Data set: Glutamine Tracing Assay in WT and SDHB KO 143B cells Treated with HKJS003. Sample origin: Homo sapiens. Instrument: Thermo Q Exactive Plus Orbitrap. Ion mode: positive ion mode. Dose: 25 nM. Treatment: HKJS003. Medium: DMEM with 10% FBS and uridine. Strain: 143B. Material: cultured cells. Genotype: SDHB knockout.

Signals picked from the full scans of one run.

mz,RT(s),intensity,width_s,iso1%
97.029,596,1.4e5,9,-
553.062,596,1.3e5,20,-
112.051,596,3.5e4,15,-
131.165,596,2.6e4,16,-
511.992,598,1.8e5,14,-
187.013,598,1.0e5,10,-
104.104,598,9.5e4,10,-
627.950,598,6.9e4,16,-
260.197,598,6.2e4,13,-
312.105,598,5.3e4,59,-
104.103,598,5.0e4,14,-
532.964,598,4.3e4,13,-
573.992,598,4.2e4,12,-
316.101,598,3.4e4,25,-
261.156,598,3.4e4,7,-
531.408,598,3.1e4,17,-
155.107,598,2.9e4,17,-
589.045,599,3.5e5,15,16
612.121,599,2.3e5,15,23
567.063,599,1.4e5,12,-
104.112,599,1.1e5,9,-
207.998,599,1.0e5,13,-
346.126,599,5.1e4,9,-
570.458,599,4.2e4,123,-
263.133,599,3.6e4,26,-
267.174,599,3.3e4,12,-
205.155,601,1.6e5,17,-
105.104,601,8.3e4,16,-
572.000,601,6.7e4,13,-
156.133,601,5.9e4,13,-
572.995,601,5.4e4,13,-
212.085,601,4.0e4,35,-
182.081,601,3.9e4,26,-
366.096,601,3.8e4,9,-
210.113,601,3.4e4,12,-
176.038,602,1.5e5,12,-
450.068,602,1.3e5,15,-
426.992,602,1.3e5,16,-
611.027,602,9.3e4,15,-
192.063,602,6.7e4,15,-
